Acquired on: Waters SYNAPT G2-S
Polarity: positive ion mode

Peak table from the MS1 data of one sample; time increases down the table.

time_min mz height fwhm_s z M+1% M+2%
1.52 411.0797 1.3e3 17 - - -
1.52 135.0300 1.3e3 17 - - -
1.52 236.9702 1.2e3 20 - - -
1.52 221.9832 1.1e3 12 - - -
1.52 253.9727 1.0e3 17 - - -
1.52 280.9953 6.8e2 17 - - -
1.52 108.0444 6.6e2 17 - - -
1.52 315.9781 4.8e2 45 - - -
1.52 417.9855 4.1e2 17 - - -
1.52 247.9962 3.8e2 35 - - -
1.52 186.9680 3.5e2 60 - - -
1.52 173.9297 3.1e2 40 - - -
1.58 185.9278 4.0e2 40 - - -
1.58 205.0020 2.9e2 36 - - -
1.58 144.9811 2.4e2 25 - - -
1.58 275.8863 2.1e2 33 - - -
1.66 209.9282 1.7e3 48 - - -
1.66 453.1216 1.6e3 12 - - -
1.66 196.9129 5.7e2 36 - - -
1.66 274.9207 5.5e2 45 - - -
1.66 243.8853 2.9e2 16 - - -
1.72 213.9219 6.4e2 48 - - -
1.72 209.9412 5.4e2 36 - - -
1.72 152.9222 3.8e2 28 - - -
1.79 159.0917 1.6e3 33 - - -
1.79 194.1176 1.5e3 20 - - -
1.79 142.0652 1.0e3 45 - - -
1.79 266.9149 4.3e2 28 - - -
1.79 251.9018 3.9e2 40 - - -
1.79 242.8910 3.2e2 21 - - -
1.85 267.1330 1.2e3 17 - - -
1.85 223.9065 5.6e2 52 - - -
1.85 275.0709 3.9e2 33 - - -
2.05 551.2794 2.1e3 24 - - -
2.05 326.2064 1.7e3 15 - - -
2.05 251.1372 1.6e3 20 - - -
2.05 211.1442 1.2e3 15 - - -
2.05 187.1084 9.2e2 20 - - -
2.05 293.1875 8.6e2 20 - - -
2.05 213.1231 8.2e2 41 - - -
2.05 348.2370 8.2e2 25 - - -
2.05 283.1131 7.5e2 29 - - -
2.13 347.2209 1.6e3 20 - - -
2.13 262.1328 1.5e3 33 - - -
2.13 130.0651 1.4e3 29 - - -
2.13 286.1767 1.2e3 15 - - -
2.13 215.0886 1.2e3 33 - - -
2.13 259.1155 7.3e2 24 - - -
2.13 215.1397 6.8e2 20 - - -
2.13 343.1921 6.8e2 29 - - -
2.13 155.0820 6.5e2 24 - - -
2.13 143.0942 5.1e2 22 - - -
2.19 225.1102 1.5e3 12 - - -
2.19 136.0757 1.3e3 41 - - -
2.19 407.2303 1.3e3 24 - - -
2.19 514.2865 1.2e3 17 - - -
2.19 147.0766 1.2e3 13 - - -
2.19 123.1167 9.0e2 41 - - -
2.19 250.1541 7.6e2 22 - - -
2.19 183.0993 6.8e2 25 - - -
2.19 211.0949 6.0e2 57 - - -
2.19 630.3182 5.0e2 22 - - -
2.19 295.2030 4.2e2 49 - - -
2.27 187.0955 2.1e3 29 - - -
2.27 114.0918 1.1e3 17 - - -
2.27 345.2038 1.0e3 37 - - -
2.33 361.1981 8.8e2 49 - - -
2.33 419.2019 7.7e2 32 - - -
2.33 546.2827 6.4e2 77 - - -
2.33 243.0808 3.6e2 32 - - -
2.33 104.1075 3.3e2 20 - - -
2.41 213.1089 1.8e3 15 - - -
2.41 223.0931 1.2e3 20 - - -
2.41 360.1913 1.1e3 37 - - -
2.41 290.1954 1.1e3 25 - - -
2.47 363.1988 1.8e3 15 - - -
2.47 216.1235 1.6e3 49 - - -
2.47 171.0989 1.3e3 20 - - -
2.47 414.2676 7.9e2 142 - - -
2.47 361.2717 6.7e2 37 - - -
2.47 568.2593 4.2e2 40 - - -
2.47 571.2857 3.6e2 40 - - -
2.47 297.1412 2.9e2 28 - - -
2.53 171.1492 1.1e3 250 - - -
2.53 172.9766 9.0e2 134 - - -
2.53 251.1248 9.0e2 20 - - -
2.53 265.1037 6.9e2 17 - - -
2.53 385.2713 6.7e2 52 - - -
2.53 687.3516 3.8e2 17 - - -
2.61 672.3683 6.4e2 29 - - -
2.61 327.1951 6.3e2 28 - - -
2.67 342.2378 1.7e3 20 - - -
2.67 279.1699 1.5e3 17 - - -
2.67 311.2006 9.7e2 28 - - -
2.67 269.1889 8.0e2 53 - - -
2.75 241.1027 1.2e3 25 - - -
2.75 214.9160 5.3e2 45 - - -
2.81 347.2205 1.7e3 17 - - -
2.81 570.2802 7.7e2 73 - - -
2.81 305.1351 3.1e2 20 - - -
2.81 140.9863 2.8e2 61 - - -
2.89 405.2243 9.9e2 28 - - -
2.89 119.0874 4.4e2 40 - - -
2.89 193.9305 4.1e2 64 - - -
2.89 429.2714 3.8e2 15 - - -
2.89 381.0786 3.4e2 25 - - -
2.89 293.1904 3.2e2 24 - - -
2.94 133.0639 5.5e2 28 - - -
2.94 734.3900 4.1e2 25 - - -
2.94 140.9609 3.0e2 33 - - -
2.94 124.0869 2.0e2 25 - - -
3.00 303.1766 1.1e3 15 - - -
3.00 439.2894 7.8e2 15 - - -
3.00 135.9923 5.9e2 117 - - -
3.00 213.9231 5.5e2 85 - - -
3.00 291.8586 5.1e2 88 - - -
3.00 784.3880 3.3e2 28 - - -
3.00 355.0710 3.2e2 20 - - -
3.08 143.0947 2.1e3 25 - - -
3.08 389.2280 1.9e3 33 - - -
3.08 416.2261 1.8e3 17 - - -
3.08 331.2253 1.2e3 37 - - -
3.08 207.0997 1.1e3 17 - - -
3.08 188.9376 6.7e2 101 - - -
3.08 308.0880 4.7e2 57 - - -
3.08 361.2762 2.9e2 28 - - -
3.08 153.0667 2.5e2 24 - - -
3.08 100.9329 2.3e2 36 - - -
3.14 138.9890 8.0e2 93 - - -
3.14 427.2611 7.6e2 17 - - -
3.14 215.8899 4.3e2 72 - - -
3.14 159.1169 4.2e2 48 - - -
3.14 237.9347 3.6e2 65 - - -
3.22 217.8613 5.1e2 48 - - -
3.22 525.2783 4.6e2 16 - - -
3.22 261.1299 4.2e2 33 - - -
3.22 185.1156 2.5e2 32 - - -
3.22 174.9376 2.4e2 33 - - -
3.28 347.2026 1.4e3 16 - - -
3.28 376.2219 1.4e3 20 - - -
3.28 166.0867 1.0e3 33 - - -
3.28 197.9149 6.9e2 118 - - -
3.28 267.1696 5.9e2 28 - - -
3.28 112.9670 5.2e2 108 - - -
3.28 193.9471 4.0e2 81 - - -
3.28 108.9612 3.4e2 192 - - -
3.28 221.1162 2.4e2 40 - - -
3.36 193.1309 5.6e2 73 - - -
3.36 102.9544 4.8e2 102 - - -
3.36 219.9287 4.4e2 45 - - -
3.36 234.9430 2.6e2 53 - - -
3.41 128.9868 8.7e2 28 - - -
3.41 345.2042 8.5e2 28 - - -
3.41 197.9079 3.2e2 53 - - -
3.47 135.0444 3.3e2 53 - - -
3.47 142.9891 2.5e2 33 - - -
3.47 255.8791 2.1e2 32 - - -
3.55 118.0652 9.4e2 20 - - -
3.55 381.0791 8.9e2 16 - - -
3.55 110.9757 8.4e2 25 - - -
3.55 187.1262 4.1e2 165 - - -
3.55 144.0808 3.9e2 36 - - -
3.55 209.1159 3.1e2 61 - - -
3.55 172.8634 2.7e2 28 - - -
3.61 125.9863 9.1e2 246 - - -
3.61 391.2299 8.7e2 21 - - -
3.61 301.0738 6.3e2 32 - - -
3.61 391.4942 6.2e2 40 - - -
3.61 307.0854 5.3e2 40 - - -
3.61 168.9172 4.1e2 96 - - -
3.61 287.1454 2.6e2 33 - - -
3.61 780.3915 2.3e2 16 - - -
3.69 243.1201 8.2e2 16 - - -
3.69 179.9899 4.1e2 108 - - -
3.69 166.9565 2.9e2 53 - - -
3.75 223.9069 9.7e2 169 - - -
3.75 220.9318 3.6e2 40 - - -
3.75 153.9198 2.0e2 48 - - -
3.75 124.9762 1.8e2 20 - - -
3.83 196.9121 1.0e3 169 - - -
3.83 159.9567 4.8e2 201 - - -
3.83 239.9564 3.2e2 33 - - -
3.83 251.9067 3.1e2 36 - - -
3.88 156.0430 5.7e2 28 - - -
3.88 307.0805 3.8e2 51 - - -
3.88 127.9787 2.7e2 72 - - -
3.88 391.7405 2.5e2 40 - - -
3.94 241.8833 5.8e2 109 - - -
3.94 777.4275 4.1e2 45 2 112 -
3.94 143.9591 4.0e2 194 - - -
3.94 225.9100 3.6e2 76 - - -
3.94 119.0854 3.5e2 32 - - -
3.94 154.9671 2.5e2 20 - - -
3.94 429.2354 2.1e2 23 - - -
3.94 174.9387 1.9e2 35 - - -
4.02 270.9085 8.5e2 116 - - -
4.02 136.9313 4.0e2 76 - - -
4.02 103.9573 3.6e2 28 - - -
4.02 328.8729 3.1e2 28 - - -
4.02 216.9318 2.9e2 68 - - -
4.02 273.8908 2.7e2 45 - - -
4.02 145.9294 2.7e2 141 - - -
4.08 435.2541 7.1e2 16 - - -
4.08 237.9376 7.1e2 105 - - -
4.08 101.9399 6.3e2 48 - - -
4.08 207.0989 5.4e2 20 - - -
4.08 133.9118 4.9e2 184 - - -
4.08 292.8558 3.0e2 64 - - -
4.08 207.9826 2.8e2 53 - - -
4.08 201.8648 2.5e2 48 - - -
4.08 101.9571 2.4e2 45 - - -
4.08 385.8427 2.0e2 36 - - -
4.16 172.9769 1.1e3 157 - - -
4.16 209.9410 7.7e2 186 - - -
4.16 250.9534 5.5e2 84 - - -
4.16 243.8988 3.6e2 64 - - -
4.16 110.9605 2.9e2 129 - - -
4.16 134.9413 2.6e2 32 - - -
4.16 194.9272 2.3e2 28 - - -
4.16 396.7902 2.0e2 36 - - -
4.16 335.8615 2.0e2 56 - - -
4.22 179.9169 9.4e2 234 - - -
4.22 755.8662 8.5e2 20 - - -
4.22 252.8962 3.8e2 32 - - -
4.22 258.8850 3.8e2 109 - - -
4.22 313.2159 3.5e2 36 - - -
4.22 192.9365 3.0e2 20 - - -
4.22 329.2107 1.9e2 23 - - -
4.29 142.9662 1.5e3 250 - - -
4.29 266.9141 6.4e2 209 - - -
4.29 288.9206 6.4e2 41 - - -
4.29 166.9590 6.4e2 53 - - -
4.29 140.9939 5.0e2 84 - - -
4.29 168.9250 2.8e2 92 - - -
4.35 152.9214 3.0e2 141 - - -
4.35 234.9412 2.3e2 64 - - -
4.35 329.8477 1.8e2 43 - - -
4.35 385.2697 1.7e2 28 - - -
4.41 117.9348 1.9e3 268 - - -
4.41 755.6196 8.8e2 23 - - -
4.41 310.9373 4.9e2 141 - - -
4.41 288.8631 2.6e2 109 - - -
4.41 329.8435 2.1e2 41 - - -
4.49 257.1347 1.3e3 20 - - -
4.49 237.1100 1.1e3 13 - - -
4.49 222.9592 7.7e2 45 - - -
4.49 206.9482 4.8e2 101 - - -
4.49 275.8865 3.3e2 60 - - -
4.49 235.0909 3.1e2 56 - - -
4.49 124.0869 2.4e2 51 - - -
4.49 182.9610 2.2e2 104 - - -
4.49 105.9536 1.8e2 28 - - -
4.55 188.9377 6.6e2 104 - - -
4.55 246.8937 6.4e2 125 - - -
4.55 156.0421 5.7e2 108 - - -
4.55 137.9643 4.9e2 190 - - -
4.55 185.9266 4.4e2 161 - - -
4.55 385.8390 4.2e2 53 - - -
4.55 248.9018 2.9e2 76 - - -
4.55 182.0579 2.6e2 84 - - -
4.55 236.1685 2.5e2 45 - - -
4.55 235.1689 2.3e2 43 - - -
4.63 184.8851 1.3e3 243 - - -
4.63 124.9559 6.8e2 104 - - -
4.63 331.8825 4.6e2 88 - - -
4.63 234.8616 4.0e2 92 - - -
4.63 280.0968 3.1e2 88 - - -
4.63 176.9327 2.7e2 44 - - -
4.63 308.0890 1.9e2 28 - - -
4.63 207.0961 1.8e2 25 - - -
4.63 782.5671 1.7e2 40 - - -
4.68 227.8840 9.8e2 154 - - -
4.68 135.9924 8.0e2 137 - - -
4.68 191.9312 7.7e2 28 - - -
4.68 102.0131 7.2e2 263 - - -
4.68 215.1263 3.8e2 64 - - -
4.68 308.8655 3.3e2 60 - - -
4.68 178.1232 3.2e2 64 - - -
4.68 246.8605 2.7e2 79 - - -
4.68 112.9761 2.3e2 28 - - -
4.68 313.8820 2.2e2 32 - - -
4.68 479.2823 2.0e2 35 - - -
4.68 199.9432 1.9e2 60 - - -
4.76 307.8596 6.6e2 40 - - -
4.76 116.9751 6.1e2 56 - - -
4.76 282.2215 4.6e2 68 - - -
4.76 199.1795 4.5e2 84 - - -
4.76 100.9321 3.1e2 76 - - -
4.76 273.8539 2.0e2 25 - - -
4.82 149.9067 1.0e3 217 - - -
4.82 251.8998 5.5e2 68 - - -
4.82 217.8855 3.6e2 101 - - -
4.82 288.9164 3.2e2 40 - - -
4.82 131.9723 2.3e2 69 - - -
4.82 201.0738 2.1e2 33 - - -
4.82 144.0805 1.8e2 48 - - -
4.88 116.9707 4.4e2 28 - - -
4.88 196.8857 4.0e2 213 - - -
4.88 273.1643 3.4e2 48 - - -
4.88 189.9452 2.9e2 28 - - -
4.88 105.9631 2.9e2 56 - - -
4.88 195.1202 2.8e2 71 - - -
4.88 221.1628 2.2e2 99 - - -
4.88 545.2809 1.9e2 28 - - -
4.96 181.9327 1.7e3 231 - - -
4.96 177.1273 8.1e2 16 - - -
4.96 242.8902 5.7e2 154 - - -
4.96 303.8833 2.4e2 44 - - -
4.96 317.8499 1.8e2 36 - - -
4.96 169.9149 1.6e2 41 - - -
5.02 291.8594 5.9e2 93 - - -
5.02 235.1311 5.1e2 21 - - -
5.02 165.9223 4.5e2 137 - - -
5.02 253.1400 3.3e2 21 - - -
5.02 203.0523 2.6e2 69 - - -
5.02 285.8820 2.4e2 40 - - -
5.02 104.1071 2.2e2 73 - - -
5.02 217.8940 1.9e2 32 - - -
5.02 311.8343 1.8e2 53 - - -
5.02 348.0686 1.7e2 40 - - -
5.09 270.9072 7.1e2 61 - - -
5.09 237.9391 4.5e2 32 - - -
5.09 173.9308 4.3e2 104 - - -
5.09 255.8782 4.2e2 56 - - -
5.09 231.9601 3.9e2 16 - - -
5.09 142.9878 2.8e2 40 - - -
5.09 267.1218 2.6e2 16 - - -
5.09 152.9233 2.2e2 20 - - -
5.09 297.8366 1.6e2 28 - - -
5.15 156.8898 1.0e3 201 - - -
5.15 243.8837 5.2e2 28 - - -
5.15 128.9711 3.3e2 80 - - -
5.15 292.8612 3.2e2 32 - - -
5.15 230.8908 3.1e2 109 - - -
5.15 225.9127 3.0e2 33 - - -
5.15 207.9839 2.4e2 28 - - -
5.15 218.8696 2.3e2 68 - - -
5.15 159.1165 2.2e2 68 - - -
5.15 308.8718 2.2e2 44 - - -
5.23 161.0962 1.7e3 20 - - -
5.23 309.9365 1.6e3 221 - - -
5.23 114.9712 1.5e3 263 - - -
5.23 133.0641 8.2e2 15 - - -
5.23 193.1302 4.2e2 53 - - -
5.23 414.2652 4.0e2 20 - - -
5.23 207.0989 3.3e2 20 - - -
5.23 110.0089 3.3e2 132 - - -
5.23 243.8991 3.2e2 36 - - -
5.23 190.9527 2.8e2 43 - - -
5.23 119.9570 2.7e2 28 - - -
5.23 100.5104 2.7e2 152 - - -
5.23 381.0761 2.6e2 44 - - -
5.23 135.0446 2.5e2 48 - - -
5.23 125.9718 2.4e2 20 - - -
5.29 429.2317 1.2e3 15 - - -
5.29 197.9164 7.2e2 44 - - -
5.29 219.9319 5.2e2 23 - - -
5.29 179.9898 4.6e2 36 - - -
5.29 201.8863 4.4e2 88 - - -
5.29 241.8868 4.3e2 32 - - -
5.29 169.9322 3.8e2 144 - - -
5.29 193.9402 2.9e2 23 - - -
5.29 402.8060 2.7e2 69 - - -
5.29 211.9296 1.9e2 60 - - -
5.29 218.8646 1.9e2 51 - - -
5.35 220.1114 6.3e2 81 - - -
5.35 138.9636 5.1e2 117 - - -
5.35 262.8555 5.1e2 33 - - -
5.35 140.9614 2.8e2 129 - - -
5.35 185.8872 2.7e2 36 - - -
5.35 239.9575 2.7e2 23 - - -
5.35 221.0772 2.4e2 44 - - -
5.35 411.7557 2.2e2 69 - - -
5.35 158.0024 1.7e2 36 - - -
5.43 275.8891 4.2e2 104 - - -
5.43 138.9845 3.1e2 32 - - -
5.43 308.8632 3.1e2 28 - - -
5.43 116.9513 2.8e2 36 - - -
5.43 201.8644 2.3e2 49 - - -
5.48 286.9203 1.4e3 205 - - -
5.48 279.8644 6.7e2 45 - - -
5.48 177.9015 4.6e2 161 - - -
5.48 149.9273 4.6e2 36 - - -
5.48 219.8980 4.1e2 96 - - -
5.48 101.9643 4.0e2 64 - - -
5.48 243.8853 3.9e2 25 - - -
5.48 210.9389 3.7e2 92 - - -
5.48 248.9025 2.9e2 25 - - -
5.48 174.9383 2.7e2 53 - - -
5.48 367.8232 2.7e2 36 - - -
5.48 125.9635 1.8e2 33 - - -
5.56 193.9168 8.2e2 229 - - -
5.56 213.9217 6.9e2 141 - - -
5.56 217.8602 6.0e2 121 - - -
5.56 287.9180 4.6e2 49 - - -
5.56 389.2285 4.1e2 23 - - -
5.56 140.9733 2.4e2 36 - - -
5.56 194.9277 2.3e2 33 - - -
5.62 290.8576 2.0e3 173 - - -
5.62 269.9109 1.3e3 181 1 30 -
